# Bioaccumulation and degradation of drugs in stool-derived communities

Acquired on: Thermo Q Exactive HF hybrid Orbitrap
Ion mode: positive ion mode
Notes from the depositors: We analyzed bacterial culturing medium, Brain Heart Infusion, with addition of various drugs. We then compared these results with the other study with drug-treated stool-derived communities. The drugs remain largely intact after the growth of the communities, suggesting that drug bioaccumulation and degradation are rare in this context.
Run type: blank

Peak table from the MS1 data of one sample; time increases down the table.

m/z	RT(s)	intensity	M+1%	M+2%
154.990	163	1.1e5	-	-
238.907	163	8.4e4	-	-
134.169	163	7.7e4	-	-
184.072	163	6.2e4	-	-
200.996	163	5.2e4	-	-
196.942	163	3.6e4	-	-
156.093	163	5.2e5	12	-
86.060	163	5.2e5	-	-
104.159	163	2.4e5	-	-
77.040	163	1.5e5	-	-
132.096	163	1.1e5	-	-
60.058	163	9.8e4	-	-
201.991	163	7.0e4	-	-
168.920	163	6.5e4	-	-
159.121	163	4.9e4	-	-
299.913	163	3.5e4	-	-
211.062	163	3.5e4	-	-
432.238	163	3.2e4	-	-
176.066	163	2.8e4	-	-
133.079	163	2.7e4	-	-
214.101	164	2.4e5	-	-
91.055	164	1.2e5	-	-
287.889	164	7.8e4	-	-
366.214	164	7.6e4	-	-
196.155	164	5.7e4	-	-
145.122	164	5.0e4	-	-
171.138	164	4.9e4	-	-
314.941	164	4.6e4	-	-
301.141	164	4.5e4	-	-
356.280	164	4.4e4	-	-
244.191	164	4.3e4	-	-
251.128	164	4.2e4	-	-
115.076	164	4.1e4	-	-
261.110	164	4.0e4	-	-
165.102	164	3.8e4	-	-
183.102	164	3.7e4	-	-
328.012	164	3.6e4	-	-
198.133	164	3.5e4	-	-
141.091	164	3.1e4	-	-
233.229	164	1.5e5	-	-
277.910	164	1.2e5	-	-
132.108	164	1.0e5	-	-
196.219	164	7.3e4	-	-
338.342	164	7.3e4	-	-
184.889	164	5.2e4	-	-
143.959	164	5.0e4	-	-
283.876	164	4.8e4	-	-
150.027	164	4.5e4	-	-
109.102	164	4.1e4	-	-
147.169	164	3.9e4	-	-
107.049	164	3.7e4	-	-
230.114	164	3.3e4	-	-
120.003	164	3.2e4	-	-
357.877	164	2.9e4	-	-
138.995	165	1.8e5	-	-
146.060	165	6.4e4	-	-
139.050	165	6.1e4	-	-
372.882	165	5.4e4	-	-
345.897	165	3.3e4	-	-
214.105	165	1.5e5	-	-
214.070	165	1.4e5	-	-
97.969	165	1.0e5	-	-
236.907	165	8.6e4	-	-
328.892	165	7.5e4	-	-
196.184	165	7.5e4	-	-
242.873	165	5.6e4	-	-
220.891	165	5.4e4	-	-
368.885	165	5.1e4	-	-
132.092	165	4.9e4	-	-
236.957	165	4.4e4	-	-
142.997	165	4.3e4	-	-
462.147	165	3.9e4	-	-
262.907	165	3.8e4	-	-
140.082	165	3.6e4	-	-
97.065	165	3.6e4	-	-
235.169	165	3.5e4	-	-
179.143	165	3.4e4	-	-
251.889	165	3.4e4	-	-
202.144	165	2.8e4	-	-
330.170	165	2.8e4	-	-
234.957	166	1.7e5	-	-
193.930	166	6.3e4	-	-
139.963	166	5.4e4	-	-
536.166	166	5.1e4	-	-
314.850	166	4.7e4	-	-
152.128	166	4.3e4	-	-
142.098	166	3.8e4	-	-
123.092	166	3.6e4	-	-
201.976	166	3.6e4	-	-
254.949	166	3.6e4	-	-
132.097	166	1.3e5	-	-
261.917	166	1.1e5	-	-
252.144	166	1.0e5	-	-
132.130	166	8.3e4	-	-
98.072	166	6.4e4	-	-
141.983	166	5.7e4	-	-
363.172	166	4.7e4	-	-
137.107	166	4.2e4	-	-
370.052	166	4.1e4	-	-
330.009	166	3.8e4	-	-
184.133	166	3.1e4	-	-
198.177	166	1.6e5	-	-
173.097	166	9.3e4	-	-
166.053	166	9.0e4	-	-
218.067	166	9.0e4	-	-
158.961	166	4.1e4	-	-
119.084	166	4.0e4	-	-
191.128	166	3.8e4	-	-
119.086	166	3.4e4	-	-
196.086	167	3.1e5	-	-
225.169	167	1.4e5	-	-
196.072	167	1.2e5	-	-
348.070	167	8.9e4	-	-
150.014	167	4.9e4	-	-
87.056	167	3.5e4	-	-
142.948	167	3.5e5	-	-
134.075	167	2.0e5	-	-
229.118	167	3.6e4	-	-
104.071	168	8.5e5	-	-
174.090	168	7.1e5	-	-
208.994	168	4.5e5	-	-
280.092	168	3.5e5	-	-
230.976	168	2.9e5	-	-
204.015	168	2.0e5	-	-
89.076	168	1.7e5	-	-
283.076	168	1.4e5	-	-
252.957	168	8.1e4	-	-
207.986	168	8.0e4	-	-
323.973	168	6.3e4	-	-
272.992	168	5.9e4	-	-
349.945	168	5.2e4	-	-
228.069	168	3.8e4	-	-
271.050	168	7.1e5	-	-
108.063	168	5.3e5	-	-
293.032	168	4.7e5	-	-
106.050	168	3.6e5	-	-
86.080	168	2.5e5	-	-
282.947	168	2.0e5	-	-
270.042	168	1.8e5	-	-
244.129	168	1.7e5	-	-
260.965	168	1.5e5	-	-
198.169	168	1.1e5	-	-
192.024	168	8.9e4	-	-
132.130	168	6.8e4	-	-
235.119	168	6.1e4	-	-
139.050	168	5.6e4	-	-
61.048	168	5.1e4	-	-
87.064	168	7.3e5	-	-
130.050	168	5.6e5	12	-
260.197	168	3.3e5	-	-
155.043	168	2.9e5	-	-
288.203	168	2.4e5	-	-
162.076	168	1.5e5	-	-
229.130	168	1.4e5	-	-
397.219	168	1.1e5	-	-
284.172	168	1.0e5	-	-
294.181	168	9.3e4	-	-
269.161	168	8.9e4	-	-
62.058	168	7.1e4	-	-
337.172	168	6.8e4	-	-
255.145	168	5.9e4	-	-
266.124	168	4.9e4	-	-
129.139	168	4.7e4	-	-
140.071	168	4.6e4	-	-
120.081	169	9.0e5	-	-
146.165	169	7.4e5	9	-
105.074	169	6.2e5	-	-
173.061	169	5.4e5	-	-
86.057	169	5.4e5	-	-
313.060	169	4.1e5	-	-
335.042	169	2.9e5	-	-
132.063	169	1.6e5	-	-
345.115	169	1.0e5	-	-
312.053	169	8.2e4	-	-
85.051	169	7.5e4	-	-
196.221	169	6.9e4	-	-
101.079	169	6.5e4	-	-
246.156	169	5.9e4	-	-
196.152	169	4.9e4	-	-
215.139	169	4.8e4	-	-
167.107	169	4.2e4	-	-
192.087	169	3.9e4	-	-
163.171	169	3.7e4	-	-
432.239	169	3.1e4	-	-
217.154	169	3.0e4	-	-
150.073	169	7.5e5	-	-
195.043	169	6.6e5	-	-
355.071	169	2.4e5	-	-
377.053	169	2.1e5	-	-
293.020	169	1.4e5	-	-
302.975	169	1.3e5	-	-
189.087	169	1.1e5	-	-
153.092	169	1.1e5	-	-
217.025	169	7.4e4	-	-
172.097	169	4.3e4	-	-
249.185	169	3.9e4	-	-
228.134	169	3.8e4	-	-
183.147	170	2.9e5	-	-
246.025	170	2.5e5	-	-
272.986	170	1.7e5	-	-
324.958	170	1.5e5	-	-
251.004	170	1.4e5	-	-
294.968	170	1.2e5	-	-
315.002	170	8.1e4	-	-
196.180	170	1.4e5	-	-
168.077	170	1.3e5	-	-
176.103	170	7.6e4	-	-
304.248	170	6.4e4	-	-
168.123	170	5.6e4	-	-
233.079	170	5.3e4	-	-
271.979	170	4.7e4	-	-
177.055	170	4.6e4	-	-
80.948	170	4.4e4	-	-
190.979	170	4.1e4	-	-
201.991	170	4.1e4	-	-
171.113	170	3.2e4	-	-
330.170	170	3.2e4	-	-
170.118	170	5.9e4	-	-
228.232	170	5.1e4	-	-
158.097	170	4.9e4	-	-
139.963	170	3.7e4	-	-
180.087	170	3.5e4	-	-
75.056	170	3.4e4	-	-
141.004	170	3.1e4	-	-
60.045	171	8.4e5	-	-
77.040	171	1.6e5	-	-
172.956	171	1.1e5	-	-
196.187	171	5.7e4	-	-
141.983	171	5.7e4	-	-
100.040	171	4.8e4	-	-
219.157	171	4.8e4	-	-
277.910	171	4.6e4	-	-
174.128	171	4.5e4	-	-
224.012	171	3.8e4	-	-
141.091	171	3.6e4	-	-
213.113	171	3.5e4	-	-
223.097	171	3.2e4	-	-
304.894	171	1.0e5	-	-
158.964	171	7.6e4	-	-
328.915	171	6.0e4	-	-
287.889	171	5.4e4	-	-
169.977	171	5.3e4	-	-
118.110	171	4.7e4	-	-
197.167	171	4.6e4	-	-
199.169	171	4.5e4	-	-
123.092	171	3.5e4	-	-
226.012	171	3.4e4	-	-
90.977	172	1.8e5	-	-
209.946	172	1.5e5	-	-
365.106	172	1.1e5	-	-
215.118	172	5.4e4	-	-
236.907	172	5.4e4	-	-
355.876	172	5.2e4	-	-
360.150	172	4.6e4	-	-
107.061	172	4.0e4	-	-
195.994	172	3.4e4	-	-
184.073	172	2.0e5	-	-
236.998	172	1.5e5	-	-
196.161	172	1.1e5	-	-
132.096	172	1.0e5	-	-
220.891	172	1.0e5	-	-
226.952	172	8.0e4	-	-
314.941	172	4.6e4	-	-
512.822	172	4.5e4	-	-
174.953	172	4.3e4	-	-
153.066	172	4.2e4	-	-
167.082	172	4.2e4	-	-
283.876	172	4.1e4	-	-
209.092	172	3.0e4	-	-
274.187	173	9.7e4	-	-
280.163	173	9.3e4	-	-
199.975	173	7.2e4	-	-
139.050	173	6.1e4	-	-
251.889	173	5.4e4	-	-
179.128	173	5.2e4	-	-
261.110	173	5.0e4	-	-
363.172	173	4.9e4	-	-
287.980	173	4.4e4	-	-
197.092	173	4.0e4	-	-
165.113	173	4.0e4	-	-
82.066	173	2.6e4	-	-
261.917	173	2.1e5	-	-
236.939	173	7.8e4	-	-
310.860	173	7.1e4	-	-
246.181	173	6.9e4	-	-
263.918	173	6.0e4	-	-
197.168	173	5.5e4	-	-
181.097	173	4.1e4	-	-
277.934	173	4.0e4	-	-
690.341	173	9.2e4	139	-
242.873	173	8.0e4	-	-
288.878	173	5.2e4	-	-
249.135	173	4.1e4	-	-
132.111	173	4.1e4	-	-
221.154	173	3.9e4	-	-
329.905	173	3.1e4	-	-
76.076	173	2.3e4	-	-
88.112	174	8.2e5	-	-
164.930	174	2.1e5	-	-
91.055	174	1.4e5	-	-
178.009	174	9.4e4	-	-
200.192	174	7.6e4	-	-
189.160	174	6.7e4	-	-
285.941	174	6.6e4	-	-
104.053	174	4.9e4	-	-
89.108	174	3.9e4	-	-
214.102	174	2.8e5	-	-
77.039	174	1.6e5	-	-
646.995	174	1.3e5	-	-
88.040	174	1.0e5	-	-
265.239	174	5.6e4	-	-
167.118	174	5.1e4	-	-
239.936	174	4.8e4	-	-
362.832	174	4.3e4	-	-
152.071	174	4.0e4	-	-
119.086	174	3.6e4	-	-
60.045	175	8.9e5	-	-
134.045	175	6.5e5	-	-
262.907	175	2.9e5	-	-
392.821	175	1.7e5	-	-
139.050	175	6.5e4	-	-
277.103	175	5.9e4	-	-
199.144	175	5.0e4	-	-
116.034	175	4.5e4	-	-
212.092	175	3.6e4	-	-
302.520	175	2.8e4	-	-
291.907	175	5.7e5	-	-
234.957	175	4.6e5	-	-
370.839	175	3.0e5	-	-
240.925	175	2.9e5	-	-
313.889	175	2.9e5	-	-
332.933	175	2.8e5	-	-
193.930	175	2.0e5	-	-
411.866	175	1.8e5	-	-
490.798	175	1.3e5	-	-
360.884	175	1.3e5	-	-
268.104	175	1.1e5	-	-
214.109	175	9.5e4	-	-
178.071	175	9.3e4	-	-
272.862	175	9.1e4	-	-
215.016	175	9.0e4	-	-
192.087	175	7.0e4	-	-
214.970	175	6.9e4	-	-
238.952	175	6.4e4	-	-
117.091	175	5.9e4	-	-
340.850	175	5.8e4	-	-
382.866	175	5.7e4	-	-
443.803	175	5.5e4	-	-
98.985	175	5.5e4	-	-
158.922	175	5.3e4	-	-
106.087	175	5.0e4	-	-
213.160	175	4.6e4	-	-
240.123	175	4.3e4	-	-
158.109	175	4.1e4	-	-
112.087	175	4.0e4	-	-
213.123	175	3.2e4	-	-
354.916	175	3.0e4	-	-
348.857	176	2.1e5	-	-
389.883	176	1.5e5	-	-
364.065	176	1.3e5	-	-
295.078	176	1.1e5	-	-
338.902	176	1.1e5	-	-
178.059	176	9.5e4	-	-
226.082	176	9.4e4	-	-
174.087	176	8.9e4	-	-
293.907	176	7.7e4	-	-
161.117	176	6.0e4	-	-
238.928	176	5.7e4	-	-
152.128	176	5.7e4	-	-
470.815	176	5.2e4	-	-
278.881	176	4.2e4	-	-
110.072	176	3.9e5	-	-
169.095	176	1.8e5	-	-
233.125	176	1.4e5	-	-
214.070	176	1.3e5	-	-
142.050	176	4.7e4	-	-
80.021	176	4.6e4	-	-
251.128	176	4.0e4	-	-
157.074	176	3.9e4	-	-
107.071	176	9.0e5	-	-
302.122	176	5.6e5	-	-
197.101	176	1.4e5	-	-
132.108	176	1.2e5	-	-
227.114	176	8.6e4	-	-
536.165	176	6.4e4	-	-
204.145	177	8.4e5	-	-
77.110	177	1.7e5	-	-
69.045	177	5.2e4	-	-
100.076	177	9.1e5	-	-
180.150	177	7.2e5	-	-
137.142	177	4.3e5	-	-
165.136	177	3.2e5	-	-
176.116	177	2.0e5	-	-
203.139	177	1.3e5	-	-
307.059	178	3.3e5	-	-
297.104	178	2.7e5	-	-
275.122	178	1.5e5	-	-
395.081	178	1.3e5	-	-
119.084	178	6.8e4	-	-
219.174	178	6.5e4	-	-
